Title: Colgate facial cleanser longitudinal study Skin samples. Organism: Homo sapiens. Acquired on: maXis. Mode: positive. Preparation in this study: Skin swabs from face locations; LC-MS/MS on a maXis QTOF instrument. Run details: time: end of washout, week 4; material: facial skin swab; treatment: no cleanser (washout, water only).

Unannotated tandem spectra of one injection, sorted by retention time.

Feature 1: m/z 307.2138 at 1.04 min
(307.2099, 100), (223.1209, 54), (283.0286, 29), (239.1116, 29), (173.0127, 27), (305.1545, 25), (194.0357, 20), (155.0145, 20),
(225.1151, 18), (157.0103, 15), (169.1331, 12), (291.1354, 12), (305.1280, 11), (174.1016, 10), (221.1118, 10), (233.1154, 10),
(218.1282, 9), (163.1108, 8), (171.0125, 7)

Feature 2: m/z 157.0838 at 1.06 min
(157.0853, 100), (156.0306, 21), (156.0998, 19), (156.0776, 13)

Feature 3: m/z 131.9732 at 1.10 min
(113.9649, 100), (131.9743, 97), (97.0290, 42), (86.1029, 29)

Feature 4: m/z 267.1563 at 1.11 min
(267.1539, 100), (95.0487, 23), (141.0959, 13), (125.0595, 12), (173.1007, 12), (251.1827, 11), (195.0962, 11), (191.1072, 10),
(131.9696, 9), (189.0424, 9), (240.8805, 3), (249.1449, 3)

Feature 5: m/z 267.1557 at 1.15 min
(267.1523, 100), (214.9604, 13), (211.1181, 11), (175.1123, 10), (99.0776, 9), (251.2167, 9), (209.1062, 9), (225.0836, 9),
(233.2244, 9), (171.0366, 8), (245.0547, 7), (183.0881, 6), (264.0292, 6), (249.1436, 4), (249.9669, 3), (188.9675, 3),
(265.1378, 3)

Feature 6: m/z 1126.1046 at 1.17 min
(205.0979, 100), (188.0724, 39), (922.0167, 22), (189.0725, 10), (206.0998, 10), (923.0154, 6), (249.0713, 4), (227.0836, 3)

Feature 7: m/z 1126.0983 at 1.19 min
(205.0964, 100), (188.0688, 36), (922.0122, 26), (206.1009, 15), (189.0706, 7), (922.9963, 4)

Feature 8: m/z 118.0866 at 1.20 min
(118.0855, 100), (90.9514, 18)

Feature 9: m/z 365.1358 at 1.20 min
(235.1628, 100), (251.0351, 99), (291.0920, 94), (237.0073, 93), (239.2508, 88), (363.2522, 87), (167.0677, 80), (293.0515, 75),
(241.1061, 74), (255.0975, 72), (182.0803, 70), (221.1025, 70), (324.1734, 70), (279.0949, 67), (181.0517, 59), (233.1499, 57),
(183.1048, 55), (205.0971, 51), (348.1643, 49), (207.0578, 46), (363.2055, 32)

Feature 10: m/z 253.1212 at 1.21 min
(253.1196, 100), (166.0896, 45), (230.0058, 24), (87.0477, 22), (219.1010, 19), (137.1294, 17), (250.1089, 17), (231.0278, 12),
(234.9815, 12), (195.1037, 11), (175.1293, 11), (251.1625, 9), (167.0924, 8), (219.2059, 8), (235.0835, 8)

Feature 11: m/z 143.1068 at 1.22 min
(143.1050, 100), (125.0962, 25), (85.0629, 15), (132.9734, 14), (83.0163, 13), (121.9644, 7)

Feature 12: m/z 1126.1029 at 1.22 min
(205.0959, 100), (188.0698, 45), (922.0071, 27), (206.0990, 18), (433.9454, 4), (922.9998, 4)

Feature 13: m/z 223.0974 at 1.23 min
(166.0856, 100), (195.1258, 36), (108.0359, 35), (182.9842, 32), (183.0919, 29), (149.0169, 28), (177.9831, 28), (164.0983, 27),
(141.9795, 21), (205.1990, 8)

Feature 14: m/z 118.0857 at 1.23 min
(118.0848, 100), (118.1235, 20), (117.0542, 18), (118.0647, 12)

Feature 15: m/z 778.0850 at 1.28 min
(693.9940, 100), (778.0800, 46), (736.0414, 46), (694.9878, 23), (561.9634, 22), (309.0966, 17), (269.9434, 16), (317.9486, 15),
(205.0878, 12), (337.9372, 11), (157.0791, 11), (253.9569, 10), (424.9608, 10), (760.2446, 10), (703.8604, 10), (521.2721, 10),
(357.9456, 8), (476.2715, 8), (223.9278, 8), (246.9236, 8), (261.9453, 8), (686.8414, 8), (501.9459, 7), (599.9348, 7),
(281.0601, 7), (702.7411, 7), (283.0107, 7), (737.0330, 6)

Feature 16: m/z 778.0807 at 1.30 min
(693.9998, 100), (561.9794, 48), (449.9576, 47), (736.0469, 36), (317.9369, 26), (778.0914, 22), (388.9852, 19), (232.9756, 19),
(274.9789, 18), (365.0562, 17), (275.9735, 15), (257.9410, 15), (358.9277, 14), (694.5842, 14), (737.0497, 14), (339.1216, 13),
(246.9227, 13), (248.9067, 13), (470.6894, 11), (670.9895, 11), (165.9424, 10), (355.8776, 10), (462.8908, 10), (574.1750, 9),
(367.9981, 9), (357.9493, 9), (348.9746, 8), (247.9025, 7)

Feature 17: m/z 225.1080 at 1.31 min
(225.1119, 100), (179.0588, 24), (201.0435, 24), (166.0896, 23), (185.1123, 19), (179.1101, 19), (107.0873, 18), (182.9862, 17),
(208.1500, 17), (209.1500, 14), (159.1215, 6), (97.9620, 4)

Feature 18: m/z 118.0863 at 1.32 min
(118.0865, 100), (118.0637, 50), (118.1216, 30)

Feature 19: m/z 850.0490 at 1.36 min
(807.9982, 100), (850.0450, 31), (809.0190, 14), (675.9868, 8), (319.9303, 5), (676.9670, 5), (501.0150, 5), (695.9758, 4),
(523.9437, 4), (317.9405, 4), (583.9606, 4), (211.1054, 4), (563.9792, 3), (656.0066, 3), (411.9377, 3), (248.9153, 3)

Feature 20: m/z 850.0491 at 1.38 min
(808.0019, 100), (850.0417, 27), (809.0084, 19), (675.9816, 8), (175.9905, 6), (451.9532, 6), (245.9323, 5), (228.9110, 4),
(471.9593, 4), (655.9962, 4), (317.9381, 4), (250.9136, 4), (523.9421, 4), (249.8893, 3), (543.9447, 3), (693.9925, 3),
(632.9922, 3)

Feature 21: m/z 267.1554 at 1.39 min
(267.1589, 100), (95.0880, 20), (249.1460, 17), (249.1247, 11), (153.0981, 10), (231.1455, 10), (242.9188, 10), (185.1319, 3)

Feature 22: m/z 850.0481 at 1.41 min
(808.0060, 100), (850.0527, 38), (809.0133, 19), (675.9833, 16), (543.9659, 13), (583.9890, 8), (451.9464, 6), (563.9581, 6),
(228.9154, 5), (411.9695, 5), (317.9338, 4), (227.0734, 4), (635.9740, 4), (693.9797, 4), (809.9865, 4), (250.9107, 4),
(247.9447, 3), (321.0332, 3), (359.9283, 3), (458.1523, 3), (676.9753, 3)

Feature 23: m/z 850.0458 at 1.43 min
(807.9977, 100), (850.0446, 58), (809.0005, 25), (563.9601, 13), (543.9573, 8), (675.9877, 8), (319.9338, 7), (655.9686, 7),
(327.9845, 5), (583.9804, 5), (299.9290, 5), (810.0186, 4), (233.0737, 4), (472.9659, 4), (226.1059, 4), (236.9585, 4),
(461.9896, 4), (161.0299, 4), (212.9097, 4), (808.1251, 4), (251.0972, 4), (177.9834, 3), (216.9508, 3), (297.9333, 3),
(360.9291, 3), (656.8566, 3)

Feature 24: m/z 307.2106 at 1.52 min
(307.2118, 100), (171.0163, 24), (305.1643, 15), (223.1204, 13), (107.0731, 12), (218.0711, 12), (121.0147, 12), (238.1053, 12),
(247.1138, 11), (139.0031, 9), (211.0869, 9), (239.1105, 9), (137.0921, 8), (305.2318, 7), (252.9911, 7), (290.1005, 7),
(130.0637, 5), (265.1856, 5), (239.1398, 4), (303.0923, 3), (175.9657, 3)

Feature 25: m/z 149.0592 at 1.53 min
(149.0578, 100), (133.0284, 20), (93.0315, 18), (130.9608, 16), (132.0031, 15), (110.1022, 6)

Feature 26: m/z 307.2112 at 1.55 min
(307.2156, 100), (171.0162, 54), (153.0047, 31), (151.0412, 21), (107.0719, 20), (177.0893, 19), (303.0920, 18), (207.1789, 16),
(223.0910, 15), (189.0598, 15), (239.1112, 15), (243.0476, 13), (249.1511, 12), (223.1170, 12), (288.1275, 11), (289.0458, 10),
(289.2000, 9), (251.1992, 9), (203.0883, 7), (265.8272, 6)

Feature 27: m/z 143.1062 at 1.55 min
(143.1065, 100), (125.0939, 47), (107.0822, 26), (126.1051, 14)

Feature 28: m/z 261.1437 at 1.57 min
(261.1411, 100), (132.1020, 21), (198.1112, 10), (244.1149, 7), (143.1031, 7), (201.0184, 5), (199.1028, 5), (217.0378, 4),
(156.0704, 4), (242.1337, 4), (85.0457, 4), (201.2087, 4), (178.1319, 4), (227.1340, 3), (243.2318, 3), (243.0343, 3),
(205.0968, 3), (218.9753, 3), (164.1119, 3), (188.0661, 2), (131.0573, 2), (165.0522, 2), (139.1096, 2), (228.0916, 2),
(245.0746, 2), (223.7944, 1), (207.1408, 1), (225.1414, 1)

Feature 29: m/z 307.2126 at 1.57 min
(307.2081, 100), (305.1608, 23), (204.8914, 20), (290.2849, 20), (149.1374, 18), (121.0139, 16), (155.0322, 16), (125.0987, 16),
(209.0302, 14), (206.1292, 14), (291.2544, 13), (216.0415, 13), (241.1096, 11), (257.2429, 8), (261.0453, 7), (238.9085, 4),
(305.2313, 3)

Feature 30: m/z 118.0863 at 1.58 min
(118.0868, 100), (118.1250, 33), (118.0493, 8), (118.3773, 3)

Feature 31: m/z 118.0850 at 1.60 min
(118.0848, 100), (100.0739, 9)

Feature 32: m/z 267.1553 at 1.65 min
(267.1562, 100), (198.0826, 21), (122.1018, 15), (248.2426, 13), (129.0884, 12), (203.0778, 12), (221.1001, 10), (265.2454, 10),
(127.0770, 10), (249.1443, 10), (113.8468, 9), (162.0855, 9), (256.9374, 8), (233.0765, 8), (257.0110, 7), (107.0426, 6),
(209.1176, 6)

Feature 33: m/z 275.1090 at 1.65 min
(275.1096, 100), (257.2471, 13), (159.0960, 12), (187.0630, 10), (135.0722, 9), (162.0379, 9), (141.1238, 8), (191.9731, 7),
(235.0967, 7), (232.1506, 7), (257.1318, 6), (250.9404, 5), (92.8846, 3)

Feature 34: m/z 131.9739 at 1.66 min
(131.9730, 100), (113.9647, 89)

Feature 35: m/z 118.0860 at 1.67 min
(118.0880, 100), (77.0287, 16), (101.0206, 15)

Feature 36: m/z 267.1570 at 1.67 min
(267.1534, 100), (151.1479, 14), (255.0495, 14), (256.9473, 13), (95.0827, 12), (209.0800, 10), (239.0333, 10), (265.1440, 4)

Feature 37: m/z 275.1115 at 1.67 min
(275.1082, 100), (269.1687, 13), (205.1005, 12), (234.0144, 11), (273.1506, 11), (155.1037, 10), (131.9696, 10), (228.1172, 10),
(258.2554, 10), (167.0021, 10), (107.0659, 10), (229.9932, 9), (257.1578, 9), (109.0671, 8), (257.2466, 8), (191.0650, 8),
(233.0832, 8), (273.2660, 7), (138.1062, 7), (271.9722, 7), (257.0078, 6), (247.9877, 6), (254.0565, 6), (206.9747, 5),
(211.9370, 4), (247.8728, 2)

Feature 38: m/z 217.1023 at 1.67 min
(106.0319, 100), (113.9611, 89), (155.0611, 85), (181.0757, 81), (95.0146, 75), (174.1425, 67), (199.1720, 67), (198.0854, 57),
(199.1295, 49), (175.9541, 39)

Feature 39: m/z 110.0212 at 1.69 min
(98.5107, 100), (88.0243, 30), (107.5154, 26), (98.0142, 21), (91.0260, 19), (99.5090, 17)

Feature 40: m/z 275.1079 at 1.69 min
(275.1082, 100), (159.0895, 24), (257.2506, 22), (215.0970, 22), (162.0411, 22), (165.0209, 21), (272.9458, 20), (204.0694, 19),
(116.0704, 18), (223.0934, 17), (257.1441, 17), (167.0653, 16), (176.1065, 16), (235.0559, 15), (233.1303, 15), (259.1985, 14),
(257.1016, 13), (143.1042, 12), (182.1613, 11), (273.1778, 11), (259.1081, 10), (260.2917, 5), (258.2474, 4)

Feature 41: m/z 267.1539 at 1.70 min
(153.1261, 100), (234.9943, 98), (209.1137, 94), (240.0345, 87), (221.0809, 84), (210.1190, 83), (225.1475, 81), (248.9511, 50),
(183.0856, 42)

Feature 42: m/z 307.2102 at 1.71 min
(307.2115, 100), (239.1115, 23), (223.1156, 21), (137.0063, 17), (171.0135, 14), (272.1545, 11), (95.0839, 10), (123.1133, 10),
(153.0055, 10), (185.0727, 10), (265.0703, 8), (259.0746, 8), (286.1068, 7), (205.1203, 7), (273.2307, 7), (282.0556, 7),
(305.2004, 7), (305.2398, 7), (263.1018, 6), (172.0107, 5), (264.1243, 5), (249.0604, 4), (231.1161, 4)

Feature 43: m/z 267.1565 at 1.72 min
(267.1555, 100), (244.9178, 15), (115.0737, 12), (83.0857, 10), (171.1738, 10), (147.1158, 9), (222.1221, 9), (129.0897, 9),
(162.9042, 8), (249.1139, 7), (251.1653, 7), (109.0622, 6), (265.1788, 6), (245.0695, 5), (156.9870, 5)

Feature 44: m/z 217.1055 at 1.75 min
(217.1082, 100), (183.1001, 28), (144.0777, 21), (153.9964, 21), (189.9610, 18), (199.0967, 17), (129.9811, 12), (201.1123, 12),
(183.0638, 9), (201.1401, 9), (105.0330, 7), (85.0959, 5), (172.1022, 3)

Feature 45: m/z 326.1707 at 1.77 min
(326.1688, 100), (307.2099, 58), (279.2287, 55), (299.1164, 46), (89.0545, 45), (267.1625, 45), (304.2990, 43), (213.1237, 39),
(223.1176, 37), (167.0663, 36), (263.0376, 35), (216.0681, 34), (240.1341, 34), (254.9565, 32), (285.2794, 31), (309.1726, 28),
(229.9777, 27), (282.1755, 25), (281.1546, 23), (322.1854, 13), (323.7012, 10), (177.0711, 7)

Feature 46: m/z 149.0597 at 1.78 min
(149.0619, 100), (106.0330, 16), (131.9926, 11)

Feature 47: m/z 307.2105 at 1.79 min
(307.2088, 100), (171.0159, 81), (305.1592, 39), (239.1151, 30), (121.0150, 28), (305.0947, 23), (194.0257, 23), (265.1315, 21),
(305.2031, 21), (290.2788, 21), (137.0143, 18), (211.0383, 17), (223.1113, 17), (216.0697, 15), (111.1197, 14), (172.0001, 14),
(224.1213, 12), (240.1132, 12), (225.1166, 11), (273.1601, 11), (152.9966, 9)

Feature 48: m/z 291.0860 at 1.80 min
(291.0893, 100), (139.0392, 41), (123.0455, 32), (223.1196, 25), (182.0823, 19), (162.0606, 14), (105.0325, 13), (207.0610, 12),
(120.0781, 12), (173.0121, 11), (289.0885, 11), (245.9680, 11), (161.0523, 10), (169.0495, 10), (179.0662, 10), (234.0415, 10),
(165.0533, 10), (249.1241, 10), (166.0589, 9), (275.1426, 9), (120.0624, 8), (250.9712, 8), (271.0815, 8), (255.1188, 8),
(188.0721, 8), (273.1302, 7), (190.0986, 6), (255.1504, 6)

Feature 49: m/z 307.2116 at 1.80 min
(307.2096, 100), (171.0112, 37), (305.1535, 29), (185.0876, 28), (137.0140, 16), (265.0713, 12), (223.1168, 12), (224.1287, 10),
(193.1296, 10), (183.1028, 9), (227.0849, 9), (139.0033, 9), (241.9757, 9), (153.0055, 9), (289.2804, 8), (260.0537, 8),
(173.0260, 8), (261.2296, 8), (104.0676, 7), (161.0893, 7), (210.1478, 6), (219.1418, 6), (172.0058, 5), (290.0908, 5)

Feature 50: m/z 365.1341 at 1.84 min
(363.1670, 100), (167.0642, 64), (345.0966, 44), (169.0511, 44), (186.0843, 39), (326.0305, 38), (200.0939, 37), (223.0899, 34),
(349.0610, 34), (303.1504, 34), (339.1724, 34), (193.0650, 30), (301.2320, 29), (236.9503, 28), (256.0651, 21), (348.1919, 21),
(150.0585, 19), (319.1536, 17), (340.1168, 17), (159.0945, 11)

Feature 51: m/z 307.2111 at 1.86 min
(307.2093, 100), (305.1563, 62), (171.0096, 44), (223.1187, 26), (153.0936, 23), (205.1039, 23), (287.0804, 22), (234.9787, 20),
(161.0951, 18), (289.1861, 18), (143.0824, 18), (290.2027, 17), (265.1072, 16), (124.0473, 15), (172.0233, 15), (250.0460, 15),
(305.2441, 13), (261.0339, 11)
